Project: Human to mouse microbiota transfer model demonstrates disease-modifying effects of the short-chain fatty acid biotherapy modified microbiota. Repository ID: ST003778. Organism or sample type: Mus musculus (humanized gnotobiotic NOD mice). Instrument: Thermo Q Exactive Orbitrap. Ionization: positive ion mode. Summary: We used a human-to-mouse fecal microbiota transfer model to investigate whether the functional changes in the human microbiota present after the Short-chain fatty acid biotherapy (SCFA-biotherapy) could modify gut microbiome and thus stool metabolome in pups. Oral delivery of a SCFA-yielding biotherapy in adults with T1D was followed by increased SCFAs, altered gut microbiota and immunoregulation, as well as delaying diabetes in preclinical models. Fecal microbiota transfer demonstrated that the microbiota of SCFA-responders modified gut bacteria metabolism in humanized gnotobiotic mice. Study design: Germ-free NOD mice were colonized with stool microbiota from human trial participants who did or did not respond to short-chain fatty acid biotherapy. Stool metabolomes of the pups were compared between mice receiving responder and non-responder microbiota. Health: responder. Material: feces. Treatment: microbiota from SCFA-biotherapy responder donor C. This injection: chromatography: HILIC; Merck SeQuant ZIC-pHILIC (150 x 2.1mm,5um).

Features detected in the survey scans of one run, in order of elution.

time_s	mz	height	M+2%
777	155.0110	1.3e6	-
777	295.1282	1.2e6	-
778	146.1379	2.8e6	-
778	146.1279	2.6e6	-
778	205.0908	1.1e6	-
779	160.1041	3.1e6	-
779	332.1935	1.6e6	-
779	101.0597	1.4e6	-
779	314.1709	1.4e6	-
779	224.1284	1.3e6	-
779	123.0402	1.3e6	-
779	183.0775	1.2e6	-
779	329.0845	1.2e6	-
779	92.0432	1.0e6	-
780	345.0463	3.6e6	-
780	161.0923	2.8e6	-
780	227.0644	2.1e6	-
780	156.0770	2.1e6	-
780	226.0456	1.8e6	-
780	176.0844	1.6e6	-
780	367.0281	1.5e6	-
780	348.1447	1.2e6	-
780	261.1086	1.2e6	-
780	351.1544	1.1e6	-
781	160.0829	4.3e6	-
781	192.1090	4.0e6	-
781	188.0923	2.3e6	-
781	274.1762	2.1e6	-
781	147.1152	1.9e6	-
781	268.0803	1.5e6	-
781	227.1393	1.3e6	-
781	329.1171	1.3e6	-
781	248.0274	1.1e6	-
782	234.0777	4.5e6	-
782	214.1191	2.8e6	-
782	123.0444	2.0e6	-
782	176.1286	1.8e6	-
782	367.1504	1.3e6	-
783	146.1300	4.4e6	-
783	146.1082	3.9e6	-
783	439.1875	1.3e6	-
783	343.1120	1.2e6	-
784	288.1077	5.7e6	-
784	136.0761	5.5e6	-
784	349.1110	2.5e6	-
784	146.1018	2.4e6	-
784	701.4940	2.2e6	-
784	330.1495	2.0e6	-
784	207.0768	1.6e6	-
784	305.0848	1.6e6	-
784	470.1878	1.6e6	-
784	146.0943	1.4e6	-
784	296.1349	1.4e6	-
784	434.1664	1.3e6	-
784	268.1179	1.1e6	-
784	297.1195	1.1e6	-
784	289.1524	1.1e6	-
785	218.1394	2.5e6	-
785	331.1491	1.1e6	-
786	225.0369	3.4e6	-
786	231.1454	1.7e6	-
786	208.1815	1.2e6	-
786	358.1608	1.1e6	-
786	308.1351	4.8e6	-
786	202.1079	4.5e6	-
786	231.0980	3.9e6	-
786	335.1349	3.4e6	-
786	208.1187	3.0e6	-
786	347.1246	2.6e6	-
786	280.1397	2.1e6	-
786	260.1494	2.1e6	-
786	144.1022	2.1e6	-
786	203.1032	1.9e6	-
786	282.1199	1.9e6	-
786	311.1227	1.3e6	-
786	163.0605	1.3e6	-
786	275.1240	1.1e6	-
786	430.1569	1.1e6	-
786	316.1530	1.0e6	-
787	188.1034	3.9e6	-
787	258.1338	3.9e6	-
787	330.1162	2.9e6	-
787	298.1015	2.2e6	-
788	314.1458	1.6e6	-
788	395.0625	1.5e6	-
788	397.1599	1.2e6	-
788	400.1729	1.0e6	-
789	336.0918	2.8e6	-
789	160.1580	1.6e6	-
789	161.1005	1.1e6	-
789	300.1204	1.1e6	-
790	188.0359	1.8e6	-
790	231.1171	1.2e6	-
790	394.1720	1.2e6	-
791	287.1240	4.5e6	-
791	390.1072	4.2e6	-
791	413.0730	1.9e6	-
791	415.1711	1.8e6	-
792	274.1888	1.5e6	-
792	243.1341	1.0e6	-
793	201.0875	4.6e6	-
793	247.1292	3.9e6	-
793	180.0775	1.5e6	-
793	423.2609	1.4e6	-
794	408.1179	3.7e6	-
794	239.1508	2.0e6	-
794	172.0673	1.5e6	-
794	246.0612	1.4e6	-
795	290.1228	2.3e6	-
795	286.1764	2.0e6	-
795	230.1389	1.0e6	-
795	636.1217	1.0e6	-
796	190.1192	4.2e6	-
796	302.0870	2.3e6	-
796	197.0907	1.8e6	-
796	206.1394	1.3e6	-
796	280.2124	1.3e6	-
796	340.1870	1.2e6	-
796	187.1084	1.0e6	-
796	302.1220	1.0e6	-
797	313.1155	1.3e6	-
797	262.0926	2.1e6	-
797	301.1033	2.1e6	-
797	176.1122	1.1e6	-
799	194.1030	3.7e6	-
799	245.0639	2.6e6	-
799	321.1484	2.2e6	-
799	380.1820	1.8e6	-
799	281.1117	1.6e6	-
799	352.1870	1.1e6	-
800	267.1348	3.9e6	-
801	310.1141	5.3e6	-
801	332.0957	2.8e6	-
801	256.0934	2.6e6	-
801	222.1341	2.2e6	-
801	362.1442	1.8e6	-
801	290.1505	1.5e6	-
802	248.1134	5.5e6	-
802	253.1551	2.5e6	-
802	203.1396	2.3e6	-
802	292.1528	1.8e6	-
802	172.1198	1.5e6	-
802	246.1817	1.1e6	-
803	217.1553	1.8e6	-
803	368.0613	1.1e6	-
804	211.6060	2.1e6	-
805	271.1024	2.4e6	-
805	246.1342	1.9e6	-
806	385.1727	1.1e6	-
807	240.1225	1.7e6	-
807	319.1507	2.7e6	-
807	401.2043	2.0e6	-
807	399.2608	2.0e6	-
807	347.1574	1.7e6	-
807	301.1761	1.4e6	-
807	174.0879	1.2e6	-
807	450.2567	1.0e6	-
808	262.0693	1.9e6	-
808	366.0641	1.8e6	-
808	187.0720	1.8e6	-
808	158.0928	1.5e6	-
808	294.1449	1.4e6	-
808	265.1283	1.4e6	-
808	274.1403	1.4e6	-
808	351.1284	1.4e6	-
808	268.1037	1.2e6	-
808	186.0880	1.2e6	-
808	202.1193	1.1e6	-
809	442.1434	1.3e6	-
809	354.2028	1.2e6	-
810	222.0978	4.3e6	-
810	122.0238	1.8e6	-
810	401.1674	1.5e6	-
810	314.1715	1.5e6	-
811	272.1610	2.8e6	-
811	379.1484	1.3e6	-
812	211.0585	1.5e6	-
813	273.1448	3.8e6	-
813	275.1607	3.5e6	-
813	357.1660	1.8e6	-
813	360.1665	1.8e6	-
813	278.1434	1.2e6	-
813	363.1878	1.1e6	-
813	331.1631	1.1e6	-
814	364.1989	5.1e6	-
814	296.1608	4.4e6	-
814	325.1761	4.1e6	-
814	436.2408	1.6e6	-
814	358.1615	1.6e6	-
814	326.1315	1.5e6	-
814	397.2448	1.0e6	-
815	407.1663	3.3e6	26
815	402.1509	2.2e6	-
815	308.1198	1.7e6	-
815	346.1974	1.5e6	-
815	200.1035	1.0e6	-
816	271.1288	3.3e6	-
816	315.1143	1.7e6	-
816	365.1525	1.7e6	-
817	353.1460	1.6e6	-
